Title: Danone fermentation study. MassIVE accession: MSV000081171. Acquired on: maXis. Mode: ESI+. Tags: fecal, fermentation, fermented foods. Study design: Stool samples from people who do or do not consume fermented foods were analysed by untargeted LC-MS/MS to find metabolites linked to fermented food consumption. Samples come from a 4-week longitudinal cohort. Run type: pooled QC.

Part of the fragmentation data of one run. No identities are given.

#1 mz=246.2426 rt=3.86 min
88.076 5
98.985 5
105.024 6
123.082 5
184.204 5
223.024 11
224.972 5
228.230 9
235.037 6
246.240 100

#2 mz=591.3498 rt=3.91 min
117.070 5
155.088 4
179.085 4
191.083 5
233.132 14
234.135 5
278.139 4
278.190 100
279.193 21
280.193 5

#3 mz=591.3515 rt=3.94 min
117.069 5
192.081 5
204.093 5
205.099 5
218.115 6
233.096 5
233.133 13
278.191 100
279.197 37
555.071 5

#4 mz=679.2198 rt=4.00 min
243.100 4
337.041 4
337.106 48
338.110 17
365.058 3
365.135 100
366.137 22
367.145 11
504.999 4
538.123 4

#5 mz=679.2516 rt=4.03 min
337.036 4
337.103 48
338.106 6
365.135 100
366.138 20

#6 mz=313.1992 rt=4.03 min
105.032 10
149.059 100
150.065 6
313.197 11

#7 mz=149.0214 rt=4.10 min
77.038 6
88.071 8
95.052 10
105.033 100
106.037 5
121.026 8
138.021 9
149.023 49

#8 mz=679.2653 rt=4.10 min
337.107 39
338.111 14
339.117 3
365.075 9
365.134 100
366.141 25

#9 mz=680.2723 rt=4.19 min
138.048 3
149.058 5
337.103 45
338.105 10
365.071 3
365.135 100
366.141 22
367.133 5
597.950 4

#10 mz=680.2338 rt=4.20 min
223.058 3
305.001 3
337.104 49
338.102 14
339.109 4
365.082 4
365.136 100
366.142 16

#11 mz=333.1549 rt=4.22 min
105.033 13
149.059 100
150.064 13
151.066 5
165.058 4
179.000 3
197.013 4
315.127 5
324.034 3
331.266 3

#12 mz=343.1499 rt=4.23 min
105.033 20
149.067 3
163.075 100
164.081 12
260.958 4

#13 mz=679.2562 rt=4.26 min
268.967 3
337.103 50
338.110 12
365.137 100
366.138 42

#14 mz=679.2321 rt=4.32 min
141.087 3
337.104 65
338.105 11
364.881 4
365.043 3
365.136 100
366.139 30
367.141 12
648.284 3
676.038 4

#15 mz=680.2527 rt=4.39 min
189.907 4
336.887 4
337.104 70
338.110 14
340.111 3
365.136 100
365.686 5
366.140 22
367.132 4
549.966 3

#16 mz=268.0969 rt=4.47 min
99.986 6
172.956 7
175.972 6
184.112 22
190.955 8
212.103 11
218.270 9
241.000 7
259.055 8
268.099 100

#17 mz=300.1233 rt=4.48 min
184.113 16
212.105 7
268.097 100
269.100 18
286.103 10
300.120 9

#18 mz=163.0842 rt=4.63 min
105.034 100
106.044 12
110.037 14
117.054 12
138.017 17
140.033 12
149.047 15
150.077 14
152.078 15
156.036 16

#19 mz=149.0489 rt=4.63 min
77.037 19
91.048 10
105.032 100
121.028 7
132.956 9

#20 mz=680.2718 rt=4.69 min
337.020 4
337.103 68
338.105 10
365.136 100
366.139 25
367.149 4
390.178 3
560.242 4
626.110 4
634.111 3

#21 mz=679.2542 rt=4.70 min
337.102 53
338.109 18
365.135 100
366.145 19

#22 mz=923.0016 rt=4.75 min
247.934 18
250.907 13
321.929 18
453.950 14
565.962 12
677.975 33
678.969 11
789.991 58
790.982 10
923.013 100

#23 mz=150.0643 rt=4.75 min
89.062 9
99.001 9
105.033 100
107.036 12
126.971 8
150.062 55

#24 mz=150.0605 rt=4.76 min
77.041 10
95.052 9
105.035 100
107.039 10
118.966 15
122.012 10
127.994 16
131.931 22
150.063 77

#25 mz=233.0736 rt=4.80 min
105.030 100
149.943 47
157.050 42
190.966 34
197.011 41
208.937 48
209.064 33
211.942 59
212.011 41
218.065 47

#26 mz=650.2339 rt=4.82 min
336.121 100
337.105 67
338.108 12

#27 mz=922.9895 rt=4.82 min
247.930 28
248.919 14
321.927 16
341.934 16
433.941 15
453.950 24
565.961 36
677.978 59
678.971 24
789.991 100

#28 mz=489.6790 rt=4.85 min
212.107 9
268.097 54
269.100 10
298.075 12
316.086 20
328.102 22
333.114 20
334.097 18
342.118 57
489.679 100

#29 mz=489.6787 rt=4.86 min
184.112 10
268.097 50
298.075 10
314.087 8
316.085 18
328.102 23
333.113 23
334.097 17
342.118 61
489.680 100

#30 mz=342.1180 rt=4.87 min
105.032 10
163.075 77
184.112 10
212.109 11
268.097 55
269.105 15
328.103 11
333.113 21
334.098 19
342.117 100

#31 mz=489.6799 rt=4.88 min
184.111 9
268.096 46
269.100 9
298.075 9
316.086 16
328.102 21
333.113 24
334.097 19
342.118 69
489.679 100

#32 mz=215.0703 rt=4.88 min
103.006 20
115.053 17
184.113 85
185.066 17
185.933 17
200.032 22
204.065 24
206.061 24
212.110 29
215.069 100

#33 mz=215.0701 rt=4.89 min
184.114 21
190.047 13
204.062 12
204.219 6
206.062 8
209.105 6
212.102 6
213.069 17
213.114 7
215.070 100

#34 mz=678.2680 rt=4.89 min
336.120 100
337.121 20
365.137 21
366.139 5

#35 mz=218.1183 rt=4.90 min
105.033 19
184.112 23
195.048 6
197.008 7
204.064 40
212.108 18
213.067 7
215.020 6
215.069 83
218.116 100

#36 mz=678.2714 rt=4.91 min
336.121 100
337.119 34
338.124 5
365.138 30
366.138 5

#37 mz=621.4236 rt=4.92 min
163.077 5
265.011 6
313.190 5
336.113 14
352.954 5
466.012 6
498.580 5
524.961 5
618.466 5
621.423 100

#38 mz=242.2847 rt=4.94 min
105.031 4
142.934 5
197.086 5
209.100 9
215.022 5
218.033 5
240.281 9
242.287 100

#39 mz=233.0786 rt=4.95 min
83.087 6
105.034 24
106.036 6
154.944 6
179.007 13
197.010 7
209.070 20
215.018 13
221.068 8
233.077 100

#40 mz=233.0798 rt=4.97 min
100.112 4
105.035 19
208.951 4
209.060 12
209.957 4
210.962 5
215.022 7
218.043 6
233.077 100

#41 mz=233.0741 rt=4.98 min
100.046 44
105.034 38
145.067 38
156.944 38
158.926 39
197.013 38
209.074 100
211.982 44
217.193 31
218.065 52

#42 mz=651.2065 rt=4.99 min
336.119 54
337.105 100
338.108 14

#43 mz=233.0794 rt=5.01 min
105.036 4
163.071 10
164.983 6
178.977 5
184.927 4
190.098 5
197.008 5
215.019 5
218.066 8
233.077 100

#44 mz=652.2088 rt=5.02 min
336.120 18
337.105 100
338.108 18
339.109 3

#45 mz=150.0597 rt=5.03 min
77.038 7
95.046 10
105.033 100
106.038 7
121.033 13
122.032 10
150.062 38

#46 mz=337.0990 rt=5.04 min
336.120 11
337.104 100

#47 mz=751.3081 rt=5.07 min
149.013 15
436.233 12
437.141 10
437.193 100
438.192 42
439.195 18
469.056 11
543.141 16
543.497 12
696.052 9

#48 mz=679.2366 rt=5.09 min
142.937 3
256.930 3
337.104 62
338.109 10
339.127 5
365.136 100
366.141 26
380.914 4
551.549 4
578.328 4

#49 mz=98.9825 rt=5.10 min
80.972 4
87.002 6
96.010 11
97.009 6
98.984 100

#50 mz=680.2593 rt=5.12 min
336.114 3
337.104 58
338.106 7
365.135 100
366.142 11
367.138 9
632.957 3

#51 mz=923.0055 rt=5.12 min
229.922 9
245.937 8
247.932 20
321.931 19
454.945 8
545.957 8
565.961 19
677.978 36
789.989 62
923.014 100

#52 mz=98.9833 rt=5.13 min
87.002 9
96.008 7
98.983 100

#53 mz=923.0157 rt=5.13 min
247.933 13
321.929 13
451.959 9
453.949 15
565.965 11
677.976 35
678.984 8
789.994 55
790.988 10
923.015 100

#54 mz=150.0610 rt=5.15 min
91.053 8
105.036 72
106.038 9
121.027 8
126.973 8
128.020 10
131.930 15
135.986 10
150.063 100

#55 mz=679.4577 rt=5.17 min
337.104 62
337.337 3
338.110 12
365.136 100
366.142 22
367.139 5
679.461 39

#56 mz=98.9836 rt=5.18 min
87.006 7
96.008 13
98.984 100

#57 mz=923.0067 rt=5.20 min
247.936 17
321.928 18
341.936 9
453.943 14
565.962 9
657.971 9
677.975 29
789.992 46
790.989 11
923.014 100

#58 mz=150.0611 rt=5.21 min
81.071 14
105.033 66
110.004 14
150.062 100

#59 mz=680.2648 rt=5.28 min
337.105 59
338.108 6
365.074 4
365.136 100
366.139 23

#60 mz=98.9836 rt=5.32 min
80.977 6
87.005 13
96.008 17
98.983 100

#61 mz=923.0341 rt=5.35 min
245.936 19
247.931 35
250.912 17
321.931 21
453.952 24
543.956 19
565.956 26
677.972 100
789.989 86
790.993 26

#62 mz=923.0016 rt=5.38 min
247.932 11
321.933 10
339.942 9
451.957 8
453.943 8
565.969 8
677.977 34
789.990 47
790.992 10
923.014 100

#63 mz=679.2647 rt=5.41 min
151.071 3
165.029 3
337.106 46
338.109 12
365.135 100
366.138 18
367.141 5
395.095 3
446.822 4
588.816 3

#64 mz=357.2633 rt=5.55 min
151.044 7
160.989 8
163.075 24
177.071 6
253.012 6
266.894 6
293.904 6
335.104 7
355.276 20
357.262 100

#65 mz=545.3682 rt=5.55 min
168.984 11
336.199 8
337.107 100
364.015 8
370.824 10
386.999 10
469.053 11
470.918 11
515.077 9
545.363 43

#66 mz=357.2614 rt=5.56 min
142.951 5
163.074 22
173.137 5
241.209 5
292.852 7
296.024 4
333.152 5
355.204 11
355.279 10
357.260 100

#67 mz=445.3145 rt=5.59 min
133.065 6
197.007 7
260.922 8
340.135 7
365.033 7
379.882 7
406.796 7
413.687 6
418.956 7
445.311 100

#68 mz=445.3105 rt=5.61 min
128.994 8
154.950 6
259.035 6
326.887 6
348.038 6
365.041 6
374.043 6
375.092 7
425.470 7
445.314 100

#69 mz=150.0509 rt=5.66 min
105.033 100
105.061 32
106.038 15
144.977 22

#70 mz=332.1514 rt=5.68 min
105.030 15
130.088 4
139.114 4
149.060 100
150.062 6
172.899 3
197.026 5
232.035 4
268.855 4
270.912 4

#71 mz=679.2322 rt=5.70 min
330.886 4
337.101 69
338.111 18
338.145 5
364.936 4
365.071 6
365.136 100
366.143 34
367.143 12
472.710 4

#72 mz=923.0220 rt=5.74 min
229.926 12
247.929 11
321.930 10
341.933 7
453.957 9
565.961 17
677.977 25
789.989 49
791.000 14
923.014 100

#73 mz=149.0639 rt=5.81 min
82.093 7
105.032 100

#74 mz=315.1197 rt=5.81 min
105.032 11
149.059 100
150.064 14

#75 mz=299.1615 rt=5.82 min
81.068 7
125.092 7
142.948 6
149.131 7
194.912 6
236.207 6
237.227 7
264.089 11
290.952 6
299.162 100

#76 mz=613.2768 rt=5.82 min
115.076 9
149.058 9
337.103 100
338.109 34
371.042 8
442.723 9
443.175 8
465.741 10
493.964 11
506.359 9

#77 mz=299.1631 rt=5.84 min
85.098 5
95.089 8
109.103 8
195.117 8
227.946 8
267.056 8
274.000 7
280.240 6
282.279 11
299.163 100

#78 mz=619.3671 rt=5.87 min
132.064 8
137.132 9
190.916 9
316.912 9
337.103 12
358.966 11
460.290 14
517.755 9
581.033 9
619.366 100

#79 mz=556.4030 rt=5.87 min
85.101 6
98.980 6
242.285 100
243.286 10
320.044 8
337.107 26
391.091 14
420.826 8
490.905 7
517.977 7

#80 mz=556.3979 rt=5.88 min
177.006 12
242.285 100
243.257 8
243.291 20
323.041 8
337.110 16
338.106 7
375.194 10
451.029 7
457.057 10

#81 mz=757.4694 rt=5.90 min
174.995 6
176.944 8
285.901 7
293.762 10
463.247 7
569.429 8
608.562 7
711.949 8
754.380 7
757.475 100

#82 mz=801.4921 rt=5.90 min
117.962 9
135.005 10
214.890 9
257.165 13
306.832 11
365.137 11
522.691 10
635.627 9
795.077 11
801.499 100

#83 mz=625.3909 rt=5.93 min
163.077 3
274.932 3
311.959 3
337.108 4
355.049 3
409.875 4
452.046 3
499.502 3
622.024 13
625.392 100

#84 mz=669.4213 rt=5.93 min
164.931 11
199.095 16
226.828 7
351.218 7
384.899 7
407.929 7
471.020 7
528.080 9
570.999 22
669.418 100

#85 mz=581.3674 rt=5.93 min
185.046 4
242.278 16
332.348 5
338.120 5
365.155 4
376.065 4
481.083 4
540.017 7
566.134 5
581.371 100

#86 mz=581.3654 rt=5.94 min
164.083 7
223.153 5
242.287 12
267.044 4
365.133 5
385.132 5
409.241 5
451.068 4
507.444 4
581.365 100

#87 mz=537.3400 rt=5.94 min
154.935 6
170.057 6
215.092 9
289.060 7
336.845 6
410.860 6
466.052 6
495.733 6
507.495 6
537.339 100

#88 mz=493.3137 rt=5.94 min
97.066 7
122.067 7
123.122 10
149.058 9
273.175 6
310.908 6
337.097 10
446.536 7
477.163 6
493.313 100

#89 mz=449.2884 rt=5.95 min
139.082 8
154.938 8
178.191 10
207.139 10
284.117 9
329.942 12
359.278 10
363.264 9
407.028 9
449.291 100

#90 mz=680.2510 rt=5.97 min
337.108 61
338.106 9
365.136 100
366.141 14

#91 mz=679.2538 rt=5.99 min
337.105 38
338.109 6
365.137 100
366.137 17
367.129 6

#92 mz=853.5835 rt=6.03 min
209.075 8
298.022 8
366.814 9
513.046 7
524.421 7
543.971 8
564.873 7
849.376 12
850.040 12
853.586 100

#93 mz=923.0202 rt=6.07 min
247.936 18
248.918 13
250.917 13
321.930 16
453.948 10
565.967 24
677.975 38
789.989 69
790.991 20
923.015 100

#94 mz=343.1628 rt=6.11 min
77.040 9
91.053 3
105.032 24
163.036 3
163.076 100
164.077 26
179.000 3
238.994 6
341.231 5

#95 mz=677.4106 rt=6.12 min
337.102 42
338.106 7
365.137 100
366.132 11
367.155 3
631.409 3
677.413 30

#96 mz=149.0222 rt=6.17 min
105.033 17
121.011 5
121.038 3
149.024 100

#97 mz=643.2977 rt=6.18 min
190.965 6
205.124 6
359.941 7
365.135 100
365.209 6
366.144 19
372.836 6
451.041 11
544.787 6
549.044 8

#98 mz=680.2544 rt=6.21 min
337.106 83
338.101 12
365.138 100
366.140 37
367.144 15
385.146 6
498.940 5
566.499 5
665.540 5
677.408 22

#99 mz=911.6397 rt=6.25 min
185.000 8
284.891 11
385.282 8
421.248 8
485.691 10
566.916 8
684.758 10
733.006 8
901.861 9
911.640 100

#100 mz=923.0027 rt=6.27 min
247.932 15
321.929 13
433.943 10
545.957 10
566.941 8
677.972 31
789.989 45
790.988 8
808.010 10
923.014 100
